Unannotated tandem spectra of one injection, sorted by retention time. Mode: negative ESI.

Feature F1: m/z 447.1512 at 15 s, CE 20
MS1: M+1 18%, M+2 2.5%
163.0438   29
180.0407   18
193.0038   39
241.0889   21
253.0607   24
255.0599   31
298.0409   38
299.0637   100
327.0547   29
329.0605   40

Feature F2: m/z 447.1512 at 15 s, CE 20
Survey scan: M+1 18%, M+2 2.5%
134.0564   40
149.0255   100
161.0208   70
179.0324   40
285.0318   58
287.2349   62
327.0518   40
357.0482   100
357.0673   84
358.0712   100

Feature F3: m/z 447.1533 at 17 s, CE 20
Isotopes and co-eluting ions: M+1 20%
161.0299   43
163.0022   56
240.0411   13
285.0444   12
299.0516   47
323.0575   13
327.0554   100
329.0535   13
357.0559   13

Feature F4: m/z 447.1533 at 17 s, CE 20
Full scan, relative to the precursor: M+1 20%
212.0366   63
242.0536   100
311.0470   55
327.0425   53
327.0668   60
328.0424   68
338.0786   53
357.0206   60
357.0369   100
357.0724   53

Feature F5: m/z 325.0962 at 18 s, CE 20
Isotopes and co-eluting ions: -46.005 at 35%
117.0334   64
119.0504   52
145.0322   100
160.0152   49
162.0269   41
265.0250   31
268.0744   75
284.0275   45
284.0410   29
297.0401   64

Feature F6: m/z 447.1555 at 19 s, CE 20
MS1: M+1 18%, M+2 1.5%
223.0500   36
298.0434   51
299.0547   85
327.0256   40
327.0594   100
328.0530   89
339.0329   51
357.0579   85
359.0649   87
369.0570   66

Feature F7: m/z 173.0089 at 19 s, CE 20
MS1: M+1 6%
132.0244   100

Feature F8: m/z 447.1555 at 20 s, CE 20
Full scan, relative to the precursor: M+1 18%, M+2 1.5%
133.0475   11
199.0382   13
286.0440   20
287.2181   81
298.0336   11
309.0302   13
311.0720   12
327.0589   13
341.0627   22
371.0580   100

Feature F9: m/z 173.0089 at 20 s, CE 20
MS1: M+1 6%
147.0506   100

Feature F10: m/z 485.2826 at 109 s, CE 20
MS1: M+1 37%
280.1186   4
421.3153   5
428.2055   4
429.2245   2
440.2155   2
456.2433   1
469.2524   20
470.2541   12
471.2585   3
485.2868   100

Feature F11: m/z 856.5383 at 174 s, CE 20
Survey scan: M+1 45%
120.1358   22
277.2183   47
347.2310   6
347.2594   63
347.3840   7
348.2598   17
365.2668   10
822.5266   100
823.5312   54
824.5421   9

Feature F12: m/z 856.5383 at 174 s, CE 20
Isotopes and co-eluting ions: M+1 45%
277.2177   71
293.1822   6
347.2614   93
348.2611   9
365.2547   30
474.2602   6
822.5356   100
823.5431   55
824.5443   13
856.5363   14

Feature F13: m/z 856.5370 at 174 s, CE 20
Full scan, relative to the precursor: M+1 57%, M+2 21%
277.2171   50
278.2326   17
347.2586   66
348.2644   20
365.2652   4
490.2147   5
822.5300   100
823.5384   73
824.5211   27
856.5435   10

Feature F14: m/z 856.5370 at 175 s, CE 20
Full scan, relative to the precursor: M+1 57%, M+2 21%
277.2163   55
278.2179   18
347.2607   77
348.2603   21
365.2737   10
822.5337   100
823.5219   28
824.5375   11
825.5993   12
856.5276   11

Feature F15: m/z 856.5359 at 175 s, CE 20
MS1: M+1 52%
140.0080   6
277.2147   58
278.2220   9
347.2650   64
348.2682   13
365.2642   22
366.2862   8
822.5222   100
823.5436   44
856.5352   12

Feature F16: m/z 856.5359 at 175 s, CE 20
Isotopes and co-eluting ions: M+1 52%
152.9957   6
277.2154   81
278.2198   11
347.2619   71
348.2619   18
365.2736   18
562.3077   4
822.5295   100
823.5302   50
824.5173   16

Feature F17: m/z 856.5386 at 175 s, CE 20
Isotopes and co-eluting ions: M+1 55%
277.2188   67
311.1980   10
331.2256   8
347.2563   65
348.2638   13
365.2742   12
822.5363   100
823.5266   71
824.5269   18
856.5313   9

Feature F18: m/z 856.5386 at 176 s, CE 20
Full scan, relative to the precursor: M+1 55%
277.2154   41
278.2230   5
347.2621   61
348.2574   14
365.2709   21
474.2516   9
822.5306   100
823.5276   71
824.5184   8
856.5291   12

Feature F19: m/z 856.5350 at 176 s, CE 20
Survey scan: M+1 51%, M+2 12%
277.2177   57
278.2225   6
347.2612   58
348.2658   6
365.2749   7
822.5316   100
823.5225   30
824.5453   14

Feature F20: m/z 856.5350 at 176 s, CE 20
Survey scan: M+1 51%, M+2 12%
277.2145   58
278.2434   8
347.2590   79
365.2460   14
365.2740   24
822.5311   100
823.5358   62
824.5411   15
824.7877   10
856.5400   21

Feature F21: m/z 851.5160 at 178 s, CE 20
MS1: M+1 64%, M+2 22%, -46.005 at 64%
253.0943   40
273.1872   16
277.2164   99
291.1975   100
292.2023   30
421.0791   14
513.3102   15
514.3209   17
787.5009   17
789.4846   18

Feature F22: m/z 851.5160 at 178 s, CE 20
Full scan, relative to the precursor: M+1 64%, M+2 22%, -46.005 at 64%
251.1575   61
277.2145   44
279.2314   39
291.1859   100
419.2432   85

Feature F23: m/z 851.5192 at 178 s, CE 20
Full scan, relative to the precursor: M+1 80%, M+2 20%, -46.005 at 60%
277.2118   96
291.1969   100
292.1978   27
513.3081   9
527.2992   10
787.5023   15
805.4952   15
835.5412   36
841.4587   13
842.5127   9

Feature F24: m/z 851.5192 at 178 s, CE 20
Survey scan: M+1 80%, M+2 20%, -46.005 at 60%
274.2015   33
277.2176   100
291.2061   86
292.1902   46
303.0188   29
305.2006   43
371.6582   21
634.3807   35
807.4983   29
851.5250   21

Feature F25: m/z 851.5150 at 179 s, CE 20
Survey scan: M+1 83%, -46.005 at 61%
232.0998   16
253.0969   14
277.2105   49
278.2140   12
291.1964   100
292.2070   16
513.3163   8
514.3419   7
527.2800   11
611.2914   7

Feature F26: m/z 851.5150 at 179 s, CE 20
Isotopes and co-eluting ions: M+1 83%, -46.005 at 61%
101.9170   63
104.0302   51
253.0864   43
277.2176   51
291.1989   41
347.2691   100
409.1932   92
496.1411   53
816.5463   51
848.4926   41

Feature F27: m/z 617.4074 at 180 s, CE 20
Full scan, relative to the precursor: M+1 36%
291.6958   100

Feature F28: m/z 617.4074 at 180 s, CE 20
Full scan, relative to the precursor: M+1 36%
122.2842   51
572.2379   100

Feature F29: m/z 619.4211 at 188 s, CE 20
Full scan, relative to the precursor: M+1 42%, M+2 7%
178.8442   29
183.1448   34
184.1782   25
196.0396   11
297.9653   11
300.0079   11
498.2369   12
619.4293   100

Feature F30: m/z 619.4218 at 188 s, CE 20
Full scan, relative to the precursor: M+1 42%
271.6599   100

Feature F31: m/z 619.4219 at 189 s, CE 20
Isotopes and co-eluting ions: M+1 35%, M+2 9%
346.1204   100

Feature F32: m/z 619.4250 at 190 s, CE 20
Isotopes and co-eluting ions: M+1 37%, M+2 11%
348.9031   100

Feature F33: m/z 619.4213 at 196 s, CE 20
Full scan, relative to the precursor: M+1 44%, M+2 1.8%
518.0743   100

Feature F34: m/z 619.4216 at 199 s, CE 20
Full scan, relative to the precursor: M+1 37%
559.2155   100

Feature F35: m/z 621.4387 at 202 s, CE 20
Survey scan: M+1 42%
554.2901   13
556.2041   10
576.4427   7
611.3885   11
613.3918   12
614.4101   7
621.4461   100

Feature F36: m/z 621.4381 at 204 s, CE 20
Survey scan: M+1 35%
194.9261   100

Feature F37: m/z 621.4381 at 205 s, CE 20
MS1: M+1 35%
575.4282   100

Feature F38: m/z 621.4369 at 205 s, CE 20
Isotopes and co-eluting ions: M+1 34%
152.7388   100

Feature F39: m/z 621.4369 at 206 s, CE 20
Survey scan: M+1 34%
621.4113   100

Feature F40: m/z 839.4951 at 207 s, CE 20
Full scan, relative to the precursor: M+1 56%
125.0242   2
148.9904   2
225.0010   10
226.9968   2
278.2874   1
279.2364   2
559.2610   3
561.2686   3
562.2840   1
839.5046   100

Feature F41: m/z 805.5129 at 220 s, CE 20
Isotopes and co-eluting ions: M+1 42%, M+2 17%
223.0119   7
241.0197   9
253.2190   18
255.2387   15
263.1968   100
277.2109   33
277.2398   10
278.2163   14
760.5483   7
790.3905   11

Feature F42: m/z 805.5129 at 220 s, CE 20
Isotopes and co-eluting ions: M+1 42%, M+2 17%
167.0155   17
219.9295   17
253.0978   82
255.2336   15
263.1919   100
263.2061   83
264.2085   27
277.2192   64
278.2269   28
362.1589   23

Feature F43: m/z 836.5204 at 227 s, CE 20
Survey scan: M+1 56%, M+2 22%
124.0371   18
165.2014   16
277.2147   100
277.2394   29
278.2213   83
279.2103   25
279.2265   94
280.2296   12
407.3177   23
764.5145   13

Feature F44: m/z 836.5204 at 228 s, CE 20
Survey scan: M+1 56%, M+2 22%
236.0745   27
253.1019   20
277.2156   100
277.2404   16
278.2165   79
279.2358   31
514.3417   17
515.3054   20
764.5115   58
834.5148   23

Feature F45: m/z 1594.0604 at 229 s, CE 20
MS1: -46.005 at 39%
277.2169   48
278.2195   7
513.3108   10
773.5258   31
774.5310   7
809.4544   6
819.4970   65
819.5411   100
820.5278   39

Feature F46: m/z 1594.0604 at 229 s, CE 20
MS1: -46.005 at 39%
277.2202   100
513.3203   11
683.4668   10
773.5536   11
819.5320   98
820.5552   83
845.5511   34
1548.0299   6
1548.1394   38
1548.4407   62

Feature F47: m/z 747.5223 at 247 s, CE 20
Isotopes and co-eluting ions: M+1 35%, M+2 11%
153.0431   6
255.2364   100
256.2355   31
256.2531   6
281.2483   35
491.2939   6
492.2820   6
510.2890   10
747.5289   60

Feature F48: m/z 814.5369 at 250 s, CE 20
168.0364   12
255.2427   33
277.2154   100
278.2235   17
279.2314   77
552.4305   12
742.5477   14
754.5345   54
755.5598   58
756.5510   17

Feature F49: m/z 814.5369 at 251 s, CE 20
263.2147   20
269.2454   49
277.2173   50
278.2174   29
279.2240   51
279.2379   53
512.3181   24
742.5566   24
743.5396   44
754.5475   100

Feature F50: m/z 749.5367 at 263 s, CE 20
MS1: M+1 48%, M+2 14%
152.9979   7
171.0074   5
255.2231   26
255.2343   63
256.2399   18
283.2606   49
284.2726   13
493.2927   4
749.5342   100

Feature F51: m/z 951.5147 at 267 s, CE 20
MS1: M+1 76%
540.1682   17
541.1680   9
554.1840   15
555.1888   41
556.1906   15
626.2059   8
627.2115   8
905.5128   11
906.5141   7
951.5165   100

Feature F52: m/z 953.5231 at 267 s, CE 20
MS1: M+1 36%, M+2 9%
540.1682   15
541.1740   17
554.1810   15
555.1902   40
556.1907   39
557.1896   21
627.2087   15
906.5129   13
951.5172   52
953.5201   100

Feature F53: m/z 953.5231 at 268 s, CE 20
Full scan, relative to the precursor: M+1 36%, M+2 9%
540.1699   18
541.1718   17
554.1818   17
555.1890   41
556.1930   38
557.1909   21
627.2089   12
906.5147   12
951.5168   52
953.5185   100

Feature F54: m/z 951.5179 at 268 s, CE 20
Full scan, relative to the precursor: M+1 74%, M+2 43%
540.1670   18
541.1723   8
554.1825   14
555.1903   39
556.1929   17
626.2040   9
627.2108   8
905.5096   10
906.5157   7
951.5162   100

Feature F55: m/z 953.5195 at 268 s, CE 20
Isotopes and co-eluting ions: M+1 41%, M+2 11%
540.1675   18
541.1708   15
554.1833   14
555.1888   43
556.1918   41
557.1912   22
627.2094   12
906.5161   14
951.5158   52
953.5184   100

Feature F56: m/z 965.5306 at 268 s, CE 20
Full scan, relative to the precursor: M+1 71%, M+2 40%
497.1854   5
540.1654   25
541.1733   8
553.1852   5
554.1920   9
555.1923   26
556.1924   11
626.1964   6
627.2106   7
965.5334   100

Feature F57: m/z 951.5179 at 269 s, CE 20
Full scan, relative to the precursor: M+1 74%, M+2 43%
540.1684   16
541.1711   7
554.1826   12
555.1916   36
556.1932   17
626.2072   8
627.2099   8
905.5123   9
906.5102   7
951.5168   100

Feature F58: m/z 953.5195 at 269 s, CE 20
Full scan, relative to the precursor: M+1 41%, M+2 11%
540.1691   17
541.1709   15
554.1827   13
555.1899   41
556.1919   38
557.1930   21
627.2078   13
906.5172   12
951.5178   55
953.5186   100

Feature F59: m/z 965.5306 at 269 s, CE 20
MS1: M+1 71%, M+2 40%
540.1719   16
541.1750   8
554.1646   9
555.1866   43
556.1985   20
626.2037   7
627.2048   6
905.5136   7
906.5298   7
965.5302   100

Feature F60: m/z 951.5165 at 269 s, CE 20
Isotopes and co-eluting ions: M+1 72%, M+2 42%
540.1674   16
541.1704   8
554.1818   13
555.1896   38
556.1931   19
557.1922   7
626.2036   9
627.2104   9
905.5101   9
951.5162   100

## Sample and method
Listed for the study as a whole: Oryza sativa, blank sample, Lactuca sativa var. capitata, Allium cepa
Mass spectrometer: Waters Xevo G2 Q-Tof
This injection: organism: Citrullus lanatus subsp. Vulgaris; cultivar: Syuuzan; growth med: soil (promix and vermiculite)
Title: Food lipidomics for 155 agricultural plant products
